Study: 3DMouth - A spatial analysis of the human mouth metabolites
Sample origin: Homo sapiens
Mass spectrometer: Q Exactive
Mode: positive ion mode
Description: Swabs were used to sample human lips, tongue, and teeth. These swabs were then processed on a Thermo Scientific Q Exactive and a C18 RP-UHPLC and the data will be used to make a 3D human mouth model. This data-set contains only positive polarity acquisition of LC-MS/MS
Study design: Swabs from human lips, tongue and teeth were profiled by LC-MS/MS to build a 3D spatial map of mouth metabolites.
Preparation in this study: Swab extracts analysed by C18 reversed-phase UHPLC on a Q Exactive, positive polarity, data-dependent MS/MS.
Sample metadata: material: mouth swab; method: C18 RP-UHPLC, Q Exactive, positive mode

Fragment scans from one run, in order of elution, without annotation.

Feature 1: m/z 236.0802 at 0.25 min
<msms>
  <pt x="155.072" intensity="203"/>
  <pt x="163.030" intensity="95"/>
  <pt x="169.933" intensity="143"/>
  <pt x="183.915" intensity="170"/>
  <pt x="201.923" intensity="253"/>
  <pt x="203.938" intensity="248"/>
  <pt x="213.922" intensity="1000"/>
  <pt x="219.933" intensity="140"/>
  <pt x="231.933" intensity="180"/>
  <pt x="236.080" intensity="289"/>
</msms>

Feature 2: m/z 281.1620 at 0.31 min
<msms>
  <pt x="114.091" intensity="517"/>
  <pt x="115.095" intensity="32"/>
  <pt x="158.117" intensity="130"/>
  <pt x="245.186" intensity="1000"/>
  <pt x="246.189" intensity="140"/>
</msms>

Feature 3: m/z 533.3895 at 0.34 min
<msms>
  <pt x="114.091" intensity="1000"/>
  <pt x="115.095" intensity="69"/>
  <pt x="158.117" intensity="561"/>
  <pt x="159.121" intensity="50"/>
  <pt x="245.186" intensity="361"/>
  <pt x="246.189" intensity="58"/>
  <pt x="289.212" intensity="747"/>
  <pt x="290.215" intensity="131"/>
</msms>

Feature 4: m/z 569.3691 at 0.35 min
<msms>
  <pt x="114.092" intensity="894"/>
  <pt x="115.095" intensity="54"/>
  <pt x="158.117" intensity="748"/>
  <pt x="159.121" intensity="50"/>
  <pt x="245.186" intensity="240"/>
  <pt x="246.189" intensity="32"/>
  <pt x="267.167" intensity="54"/>
  <pt x="289.212" intensity="1000"/>
  <pt x="290.215" intensity="152"/>
</msms>

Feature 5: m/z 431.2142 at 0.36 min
<msms>
  <pt x="114.091" intensity="120"/>
  <pt x="155.070" intensity="445"/>
  <pt x="158.117" intensity="214"/>
  <pt x="173.081" intensity="96"/>
  <pt x="176.128" intensity="1000"/>
  <pt x="177.131" intensity="107"/>
  <pt x="202.143" intensity="424"/>
  <pt x="217.107" intensity="76"/>
  <pt x="289.212" intensity="146"/>
  <pt x="431.214" intensity="135"/>
</msms>

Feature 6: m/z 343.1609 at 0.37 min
<msms>
  <pt x="114.092" intensity="501"/>
  <pt x="115.095" intensity="35"/>
  <pt x="158.117" intensity="152"/>
  <pt x="245.186" intensity="1000"/>
  <pt x="246.189" intensity="173"/>
</msms>

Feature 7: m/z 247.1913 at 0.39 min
<msms>
  <pt x="114.091" intensity="1000"/>
  <pt x="115.095" intensity="737"/>
  <pt x="116.097" intensity="67"/>
  <pt x="158.117" intensity="110"/>
  <pt x="159.121" intensity="188"/>
  <pt x="160.123" intensity="31"/>
  <pt x="247.191" intensity="205"/>
</msms>

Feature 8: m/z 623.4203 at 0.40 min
<msms>
  <pt x="114.092" intensity="166"/>
  <pt x="158.117" intensity="579"/>
  <pt x="159.121" intensity="49"/>
  <pt x="289.212" intensity="1000"/>
  <pt x="290.215" intensity="178"/>
</msms>

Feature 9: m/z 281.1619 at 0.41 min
<msms>
  <pt x="114.092" intensity="589"/>
  <pt x="115.095" intensity="37"/>
  <pt x="158.117" intensity="132"/>
  <pt x="219.076" intensity="56"/>
  <pt x="245.186" intensity="1000"/>
  <pt x="246.189" intensity="146"/>
</msms>

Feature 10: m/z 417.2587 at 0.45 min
<msms>
  <pt x="111.044" intensity="71"/>
  <pt x="114.092" intensity="515"/>
  <pt x="129.056" intensity="31"/>
  <pt x="155.070" intensity="122"/>
  <pt x="158.117" intensity="1000"/>
  <pt x="159.123" intensity="70"/>
  <pt x="173.081" intensity="476"/>
  <pt x="174.086" intensity="36"/>
  <pt x="329.142" intensity="41"/>
  <pt x="417.259" intensity="429"/>
</msms>

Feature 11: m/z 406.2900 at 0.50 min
<msms>
  <pt x="114.091" intensity="365"/>
  <pt x="155.072" intensity="58"/>
  <pt x="158.117" intensity="857"/>
  <pt x="159.121" intensity="98"/>
  <pt x="173.083" intensity="40"/>
  <pt x="289.181" intensity="54"/>
  <pt x="289.212" intensity="1000"/>
  <pt x="290.215" intensity="185"/>
  <pt x="389.180" intensity="69"/>
  <pt x="390.189" intensity="33"/>
</msms>

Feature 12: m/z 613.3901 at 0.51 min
<msms>
  <pt x="114.091" intensity="227"/>
  <pt x="158.117" intensity="792"/>
  <pt x="159.123" intensity="63"/>
  <pt x="289.181" intensity="58"/>
  <pt x="289.212" intensity="1000"/>
  <pt x="290.215" intensity="147"/>
</msms>

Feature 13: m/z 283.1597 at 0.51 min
<msms>
  <pt x="89.061" intensity="162"/>
  <pt x="114.092" intensity="844"/>
  <pt x="115.096" intensity="113"/>
  <pt x="133.087" intensity="71"/>
  <pt x="158.120" intensity="231"/>
  <pt x="168.140" intensity="126"/>
  <pt x="245.185" intensity="1000"/>
  <pt x="246.189" intensity="344"/>
  <pt x="247.195" intensity="72"/>
  <pt x="283.163" intensity="401"/>
</msms>

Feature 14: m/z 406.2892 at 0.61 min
<msms>
  <pt x="114.092" intensity="308"/>
  <pt x="155.072" intensity="101"/>
  <pt x="158.117" intensity="785"/>
  <pt x="159.121" intensity="107"/>
  <pt x="173.083" intensity="48"/>
  <pt x="289.181" intensity="59"/>
  <pt x="289.212" intensity="1000"/>
  <pt x="290.215" intensity="170"/>
  <pt x="389.180" intensity="103"/>
</msms>

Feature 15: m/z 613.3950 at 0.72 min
<msms>
  <pt x="114.092" intensity="272"/>
  <pt x="158.118" intensity="854"/>
  <pt x="159.123" intensity="65"/>
  <pt x="289.182" intensity="44"/>
  <pt x="289.212" intensity="1000"/>
  <pt x="290.216" intensity="152"/>
</msms>

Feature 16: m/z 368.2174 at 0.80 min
<msms>
  <pt x="114.092" intensity="458"/>
  <pt x="158.118" intensity="240"/>
  <pt x="176.131" intensity="384"/>
  <pt x="193.097" intensity="278"/>
  <pt x="197.029" intensity="245"/>
  <pt x="238.120" intensity="602"/>
  <pt x="249.063" intensity="129"/>
  <pt x="289.217" intensity="140"/>
  <pt x="293.055" intensity="139"/>
  <pt x="368.218" intensity="1000"/>
</msms>

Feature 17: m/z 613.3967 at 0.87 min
<msms>
  <pt x="114.093" intensity="229"/>
  <pt x="158.117" intensity="718"/>
  <pt x="159.123" intensity="48"/>
  <pt x="289.168" intensity="30"/>
  <pt x="289.182" intensity="43"/>
  <pt x="289.212" intensity="1000"/>
  <pt x="290.215" intensity="157"/>
</msms>

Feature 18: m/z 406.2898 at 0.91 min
<msms>
  <pt x="114.092" intensity="245"/>
  <pt x="155.070" intensity="98"/>
  <pt x="158.117" intensity="810"/>
  <pt x="159.123" intensity="60"/>
  <pt x="289.181" intensity="51"/>
  <pt x="289.212" intensity="1000"/>
  <pt x="290.215" intensity="178"/>
  <pt x="389.188" intensity="83"/>
</msms>

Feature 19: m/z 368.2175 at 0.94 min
<msms>
  <pt x="114.092" intensity="739"/>
  <pt x="153.109" intensity="127"/>
  <pt x="158.107" intensity="91"/>
  <pt x="158.120" intensity="280"/>
  <pt x="176.128" intensity="469"/>
  <pt x="193.099" intensity="300"/>
  <pt x="238.120" intensity="678"/>
  <pt x="289.216" intensity="128"/>
  <pt x="291.191" intensity="70"/>
  <pt x="368.217" intensity="1000"/>
</msms>

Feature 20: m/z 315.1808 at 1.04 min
<msms>
  <pt x="114.092" intensity="418"/>
  <pt x="123.093" intensity="1000"/>
  <pt x="124.095" intensity="109"/>
  <pt x="140.107" intensity="98"/>
  <pt x="149.073" intensity="68"/>
  <pt x="158.117" intensity="450"/>
  <pt x="167.118" intensity="465"/>
  <pt x="175.086" intensity="100"/>
  <pt x="186.151" intensity="118"/>
  <pt x="193.097" intensity="270"/>
</msms>

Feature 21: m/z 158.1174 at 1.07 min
<msms>
  <pt x="97.008" intensity="123"/>
  <pt x="113.964" intensity="139"/>
  <pt x="125.003" intensity="315"/>
  <pt x="128.951" intensity="376"/>
  <pt x="135.945" intensity="202"/>
  <pt x="146.961" intensity="388"/>
  <pt x="149.071" intensity="166"/>
  <pt x="149.107" intensity="156"/>
  <pt x="153.956" intensity="199"/>
  <pt x="158.117" intensity="1000"/>
</msms>

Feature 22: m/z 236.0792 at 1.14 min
<msms>
  <pt x="88.077" intensity="204"/>
  <pt x="149.071" intensity="177"/>
  <pt x="155.072" intensity="382"/>
  <pt x="173.081" intensity="190"/>
  <pt x="193.097" intensity="425"/>
  <pt x="201.925" intensity="237"/>
  <pt x="203.938" intensity="198"/>
  <pt x="213.926" intensity="1000"/>
  <pt x="231.934" intensity="207"/>
  <pt x="236.080" intensity="442"/>
</msms>

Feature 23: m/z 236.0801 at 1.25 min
<msms>
  <pt x="155.070" intensity="378"/>
  <pt x="169.935" intensity="167"/>
  <pt x="173.081" intensity="172"/>
  <pt x="183.912" intensity="170"/>
  <pt x="193.097" intensity="268"/>
  <pt x="201.922" intensity="271"/>
  <pt x="203.938" intensity="271"/>
  <pt x="213.922" intensity="1000"/>
  <pt x="231.933" intensity="180"/>
  <pt x="236.081" intensity="386"/>
</msms>

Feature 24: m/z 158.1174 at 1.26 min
<msms>
  <pt x="90.948" intensity="150"/>
  <pt x="97.008" intensity="156"/>
  <pt x="113.964" intensity="166"/>
  <pt x="125.003" intensity="394"/>
  <pt x="125.961" intensity="141"/>
  <pt x="128.951" intensity="462"/>
  <pt x="135.945" intensity="259"/>
  <pt x="146.961" intensity="482"/>
  <pt x="153.956" intensity="260"/>
  <pt x="158.117" intensity="1000"/>
</msms>

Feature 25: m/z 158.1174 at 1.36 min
<msms>
  <pt x="90.948" intensity="154"/>
  <pt x="97.008" intensity="165"/>
  <pt x="113.964" intensity="190"/>
  <pt x="125.003" intensity="445"/>
  <pt x="125.961" intensity="155"/>
  <pt x="128.951" intensity="497"/>
  <pt x="135.945" intensity="271"/>
  <pt x="146.961" intensity="542"/>
  <pt x="153.956" intensity="287"/>
  <pt x="158.117" intensity="1000"/>
</msms>

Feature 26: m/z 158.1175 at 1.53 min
<msms>
  <pt x="90.948" intensity="198"/>
  <pt x="97.008" intensity="220"/>
  <pt x="113.964" intensity="215"/>
  <pt x="125.003" intensity="597"/>
  <pt x="128.951" intensity="608"/>
  <pt x="135.945" intensity="329"/>
  <pt x="146.961" intensity="636"/>
  <pt x="149.071" intensity="209"/>
  <pt x="153.956" intensity="337"/>
  <pt x="158.117" intensity="1000"/>
</msms>

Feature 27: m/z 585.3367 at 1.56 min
<msms>
  <pt x="114.091" intensity="296"/>
  <pt x="123.093" intensity="115"/>
  <pt x="158.117" intensity="1000"/>
  <pt x="159.122" intensity="44"/>
  <pt x="193.100" intensity="205"/>
  <pt x="219.076" intensity="290"/>
  <pt x="341.161" intensity="509"/>
  <pt x="491.361" intensity="43"/>
  <pt x="555.632" intensity="35"/>
  <pt x="585.338" intensity="475"/>
</msms>

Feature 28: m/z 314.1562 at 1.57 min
<msms>
  <pt x="89.060" intensity="93"/>
  <pt x="102.093" intensity="79"/>
  <pt x="103.040" intensity="111"/>
  <pt x="106.065" intensity="49"/>
  <pt x="114.092" intensity="128"/>
  <pt x="123.092" intensity="1000"/>
  <pt x="124.095" intensity="76"/>
  <pt x="149.071" intensity="286"/>
  <pt x="166.097" intensity="80"/>
  <pt x="314.161" intensity="60"/>
</msms>

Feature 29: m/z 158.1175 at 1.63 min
<msms>
  <pt x="106.065" intensity="359"/>
  <pt x="123.092" intensity="609"/>
  <pt x="125.003" intensity="675"/>
  <pt x="128.951" intensity="719"/>
  <pt x="135.945" intensity="377"/>
  <pt x="146.961" intensity="732"/>
  <pt x="149.071" intensity="953"/>
  <pt x="149.107" intensity="519"/>
  <pt x="153.956" intensity="420"/>
  <pt x="158.117" intensity="1000"/>
</msms>

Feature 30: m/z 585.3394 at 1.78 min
<msms>
  <pt x="114.092" intensity="368"/>
  <pt x="123.092" intensity="133"/>
  <pt x="158.118" intensity="1000"/>
  <pt x="159.123" intensity="77"/>
  <pt x="193.097" intensity="168"/>
  <pt x="219.076" intensity="357"/>
  <pt x="305.147" intensity="733"/>
  <pt x="341.161" intensity="543"/>
  <pt x="342.163" intensity="107"/>
  <pt x="585.338" intensity="361"/>
</msms>

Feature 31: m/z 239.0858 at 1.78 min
<msms>
  <pt x="89.061" intensity="112"/>
  <pt x="91.039" intensity="422"/>
  <pt x="112.076" intensity="157"/>
  <pt x="114.092" intensity="858"/>
  <pt x="121.078" intensity="102"/>
  <pt x="124.077" intensity="96"/>
  <pt x="149.071" intensity="1000"/>
  <pt x="150.074" intensity="98"/>
  <pt x="194.944" intensity="117"/>
  <pt x="217.960" intensity="93"/>
</msms>

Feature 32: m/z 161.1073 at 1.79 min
<msms>
  <pt x="80.946" intensity="30"/>
  <pt x="114.971" intensity="21"/>
  <pt x="115.970" intensity="21"/>
  <pt x="116.966" intensity="168"/>
  <pt x="119.061" intensity="20"/>
  <pt x="137.987" intensity="36"/>
  <pt x="138.986" intensity="38"/>
  <pt x="139.982" intensity="331"/>
  <pt x="146.084" intensity="28"/>
  <pt x="161.107" intensity="1000"/>
</msms>

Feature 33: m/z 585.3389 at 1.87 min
<msms>
  <pt x="114.092" intensity="373"/>
  <pt x="123.092" intensity="103"/>
  <pt x="149.071" intensity="87"/>
  <pt x="158.117" intensity="1000"/>
  <pt x="159.121" intensity="104"/>
  <pt x="193.097" intensity="198"/>
  <pt x="219.076" intensity="297"/>
  <pt x="341.160" intensity="471"/>
  <pt x="342.163" intensity="116"/>
  <pt x="585.338" intensity="352"/>
</msms>

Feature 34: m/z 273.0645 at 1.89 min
<msms>
  <pt x="87.045" intensity="111"/>
  <pt x="114.092" intensity="259"/>
  <pt x="119.002" intensity="201"/>
  <pt x="137.012" intensity="148"/>
  <pt x="142.122" intensity="101"/>
  <pt x="158.117" intensity="185"/>
  <pt x="163.028" intensity="1000"/>
  <pt x="181.038" intensity="358"/>
  <pt x="214.058" intensity="127"/>
  <pt x="273.064" intensity="856"/>
</msms>

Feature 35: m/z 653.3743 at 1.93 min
<msms>
  <pt x="114.092" intensity="359"/>
  <pt x="155.070" intensity="96"/>
  <pt x="158.117" intensity="1000"/>
  <pt x="159.121" intensity="89"/>
  <pt x="173.083" intensity="43"/>
  <pt x="175.089" intensity="261"/>
  <pt x="193.097" intensity="56"/>
  <pt x="222.161" intensity="47"/>
  <pt x="409.197" intensity="56"/>
  <pt x="653.375" intensity="347"/>
</msms>

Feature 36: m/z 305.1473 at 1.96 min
<msms>
  <pt x="100.077" intensity="182"/>
  <pt x="112.077" intensity="81"/>
  <pt x="114.092" intensity="157"/>
  <pt x="123.093" intensity="73"/>
  <pt x="130.088" intensity="81"/>
  <pt x="145.075" intensity="103"/>
  <pt x="174.115" intensity="503"/>
  <pt x="185.074" intensity="162"/>
  <pt x="202.144" intensity="1000"/>
  <pt x="203.150" intensity="123"/>
</msms>

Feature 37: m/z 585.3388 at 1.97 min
<msms>
  <pt x="114.092" intensity="344"/>
  <pt x="123.092" intensity="86"/>
  <pt x="149.071" intensity="85"/>
  <pt x="158.117" intensity="1000"/>
  <pt x="159.121" intensity="90"/>
  <pt x="193.097" intensity="193"/>
  <pt x="219.076" intensity="289"/>
  <pt x="341.160" intensity="400"/>
  <pt x="342.164" intensity="112"/>
  <pt x="585.338" intensity="351"/>
</msms>

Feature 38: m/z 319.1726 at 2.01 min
<msms>
  <pt x="114.093" intensity="7"/>
  <pt x="319.172" intensity="1000"/>
</msms>

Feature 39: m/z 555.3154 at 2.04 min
<msms>
  <pt x="145.074" intensity="151"/>
  <pt x="189.063" intensity="58"/>
  <pt x="289.107" intensity="34"/>
  <pt x="289.122" intensity="55"/>
  <pt x="289.152" intensity="1000"/>
  <pt x="290.155" intensity="175"/>
</msms>

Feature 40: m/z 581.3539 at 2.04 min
<msms>
  <pt x="114.092" intensity="429"/>
  <pt x="158.117" intensity="1000"/>
  <pt x="159.123" intensity="114"/>
  <pt x="193.060" intensity="89"/>
  <pt x="219.080" intensity="73"/>
  <pt x="237.087" intensity="785"/>
  <pt x="238.091" intensity="105"/>
  <pt x="245.186" intensity="117"/>
  <pt x="319.166" intensity="71"/>
  <pt x="581.354" intensity="502"/>
</msms>

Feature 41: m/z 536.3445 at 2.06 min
<msms>
  <pt x="114.092" intensity="345"/>
  <pt x="158.117" intensity="1000"/>
  <pt x="159.121" intensity="93"/>
  <pt x="219.076" intensity="949"/>
  <pt x="220.079" intensity="123"/>
  <pt x="245.185" intensity="85"/>
  <pt x="292.165" intensity="417"/>
  <pt x="293.168" intensity="98"/>
  <pt x="463.253" intensity="36"/>
  <pt x="536.344" intensity="384"/>
</msms>

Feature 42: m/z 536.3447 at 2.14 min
<msms>
  <pt x="114.092" intensity="366"/>
  <pt x="158.117" intensity="1000"/>
  <pt x="159.121" intensity="86"/>
  <pt x="219.076" intensity="958"/>
  <pt x="220.079" intensity="119"/>
  <pt x="245.185" intensity="74"/>
  <pt x="292.165" intensity="457"/>
  <pt x="293.168" intensity="88"/>
  <pt x="463.254" intensity="35"/>
  <pt x="536.344" intensity="432"/>
</msms>

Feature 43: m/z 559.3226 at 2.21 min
<msms>
  <pt x="99.044" intensity="131"/>
  <pt x="114.092" intensity="434"/>
  <pt x="155.070" intensity="356"/>
  <pt x="158.117" intensity="1000"/>
  <pt x="159.121" intensity="87"/>
  <pt x="315.143" intensity="154"/>
  <pt x="559.322" intensity="302"/>
</msms>

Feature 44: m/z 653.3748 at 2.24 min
<msms>
  <pt x="114.092" intensity="397"/>
  <pt x="155.070" intensity="74"/>
  <pt x="158.117" intensity="1000"/>
  <pt x="159.121" intensity="92"/>
  <pt x="173.081" intensity="46"/>
  <pt x="175.086" intensity="281"/>
  <pt x="176.090" intensity="38"/>
  <pt x="193.097" intensity="52"/>
  <pt x="409.196" intensity="62"/>
  <pt x="653.375" intensity="397"/>
</msms>

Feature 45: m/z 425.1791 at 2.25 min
<msms>
  <pt x="114.093" intensity="18"/>
  <pt x="207.056" intensity="12"/>
  <pt x="233.071" intensity="12"/>
  <pt x="251.082" intensity="11"/>
  <pt x="277.117" intensity="54"/>
  <pt x="280.821" intensity="7"/>
  <pt x="335.141" intensity="10"/>
  <pt x="379.164" intensity="119"/>
  <pt x="380.173" intensity="14"/>
  <pt x="425.179" intensity="1000"/>
</msms>

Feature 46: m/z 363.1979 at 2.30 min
<msms>
  <pt x="363.157" intensity="171"/>
  <pt x="363.198" intensity="1000"/>
</msms>

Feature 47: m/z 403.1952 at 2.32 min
<msms>
  <pt x="89.060" intensity="83"/>
  <pt x="107.072" intensity="87"/>
  <pt x="123.092" intensity="1000"/>
  <pt x="124.095" intensity="80"/>
  <pt x="149.071" intensity="813"/>
  <pt x="167.081" intensity="92"/>
  <pt x="193.097" intensity="127"/>
  <pt x="219.076" intensity="80"/>
  <pt x="255.133" intensity="112"/>
  <pt x="297.134" intensity="101"/>
</msms>

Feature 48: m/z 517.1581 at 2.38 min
<msms>
  <pt x="273.064" intensity="35"/>
  <pt x="301.059" intensity="1000"/>
  <pt x="302.062" intensity="146"/>
  <pt x="319.070" intensity="418"/>
  <pt x="320.073" intensity="60"/>
</msms>

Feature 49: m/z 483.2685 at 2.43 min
<msms>
  <pt x="83.086" intensity="207"/>
  <pt x="149.071" intensity="140"/>
  <pt x="167.081" intensity="1000"/>
  <pt x="168.085" intensity="99"/>
  <pt x="249.159" intensity="115"/>
</msms>

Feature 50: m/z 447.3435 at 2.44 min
<msms>
  <pt x="114.093" intensity="36"/>
  <pt x="123.092" intensity="68"/>
  <pt x="149.071" intensity="126"/>
  <pt x="167.120" intensity="39"/>
  <pt x="193.097" intensity="92"/>
  <pt x="247.052" intensity="44"/>
  <pt x="273.069" intensity="51"/>
  <pt x="301.027" intensity="53"/>
  <pt x="301.059" intensity="1000"/>
  <pt x="319.070" intensity="428"/>
</msms>

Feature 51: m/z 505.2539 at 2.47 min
<msms>
  <pt x="145.074" intensity="37"/>
  <pt x="239.089" intensity="1000"/>
  <pt x="240.092" intensity="130"/>
  <pt x="289.152" intensity="244"/>
  <pt x="290.155" intensity="45"/>
  <pt x="309.041" intensity="39"/>
</msms>

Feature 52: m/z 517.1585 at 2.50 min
<msms>
  <pt x="273.064" intensity="31"/>
  <pt x="301.059" intensity="1000"/>
  <pt x="302.062" intensity="148"/>
  <pt x="319.069" intensity="417"/>
  <pt x="320.073" intensity="60"/>
</msms>

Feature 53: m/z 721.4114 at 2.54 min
<msms>
  <pt x="111.044" intensity="43"/>
  <pt x="114.092" intensity="393"/>
  <pt x="155.070" intensity="290"/>
  <pt x="158.117" intensity="1000"/>
  <pt x="159.121" intensity="83"/>
  <pt x="173.081" intensity="86"/>
  <pt x="217.107" intensity="56"/>
  <pt x="477.232" intensity="46"/>
  <pt x="721.410" intensity="303"/>
</msms>

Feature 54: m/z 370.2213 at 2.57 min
<msms>
  <pt x="89.060" intensity="228"/>
  <pt x="100.076" intensity="188"/>
  <pt x="103.076" intensity="431"/>
  <pt x="114.092" intensity="347"/>
  <pt x="123.092" intensity="687"/>
  <pt x="133.086" intensity="156"/>
  <pt x="149.071" intensity="279"/>
  <pt x="155.118" intensity="1000"/>
  <pt x="158.117" intensity="434"/>
  <pt x="297.134" intensity="346"/>
</msms>

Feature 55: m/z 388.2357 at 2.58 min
<msms>
  <pt x="95.016" intensity="57"/>
  <pt x="103.076" intensity="1000"/>
  <pt x="104.079" intensity="60"/>
  <pt x="109.032" intensity="86"/>
  <pt x="135.047" intensity="246"/>
  <pt x="147.047" intensity="172"/>
  <pt x="147.101" intensity="497"/>
  <pt x="179.073" intensity="66"/>
  <pt x="235.099" intensity="55"/>
  <pt x="353.198" intensity="60"/>
</msms>

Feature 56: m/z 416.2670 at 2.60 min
<msms>
  <pt x="103.076" intensity="1000"/>
  <pt x="109.032" intensity="87"/>
  <pt x="135.047" intensity="302"/>
  <pt x="147.047" intensity="185"/>
  <pt x="147.101" intensity="615"/>
  <pt x="179.073" intensity="75"/>
  <pt x="191.073" intensity="65"/>
  <pt x="235.099" intensity="80"/>
  <pt x="353.198" intensity="117"/>
  <pt x="371.208" intensity="96"/>
</msms>

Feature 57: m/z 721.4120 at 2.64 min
<msms>
  <pt x="111.044" intensity="34"/>
  <pt x="114.092" intensity="382"/>
  <pt x="155.070" intensity="279"/>
  <pt x="158.117" intensity="1000"/>
  <pt x="159.121" intensity="80"/>
  <pt x="173.081" intensity="74"/>
  <pt x="217.107" intensity="65"/>
  <pt x="477.233" intensity="56"/>
  <pt x="721.410" intensity="339"/>
</msms>

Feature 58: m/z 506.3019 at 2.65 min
<msms>
  <pt x="95.016" intensity="628"/>
  <pt x="103.077" intensity="237"/>
  <pt x="114.093" intensity="134"/>
  <pt x="123.092" intensity="590"/>
  <pt x="145.069" intensity="174"/>
  <pt x="147.049" intensity="1000"/>
  <pt x="167.118" intensity="497"/>
  <pt x="191.076" intensity="274"/>
  <pt x="291.035" intensity="263"/>
  <pt x="309.041" intensity="925"/>
</msms>

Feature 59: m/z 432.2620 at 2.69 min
<msms>
  <pt x="95.016" intensity="62"/>
  <pt x="103.076" intensity="1000"/>
  <pt x="104.079" intensity="61"/>
  <pt x="135.047" intensity="104"/>
  <pt x="147.047" intensity="194"/>
  <pt x="147.101" intensity="272"/>
  <pt x="155.070" intensity="176"/>
  <pt x="179.073" intensity="103"/>
  <pt x="191.073" intensity="116"/>
  <pt x="235.099" intensity="56"/>
</msms>

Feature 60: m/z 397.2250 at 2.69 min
<msms>
  <pt x="95.016" intensity="201"/>
  <pt x="103.076" intensity="1000"/>
  <pt x="104.079" intensity="61"/>
  <pt x="109.032" intensity="98"/>
  <pt x="121.032" intensity="59"/>
  <pt x="135.047" intensity="86"/>
  <pt x="145.068" intensity="39"/>
  <pt x="147.047" intensity="180"/>
  <pt x="147.101" intensity="116"/>
  <pt x="191.073" intensity="65"/>
</msms>
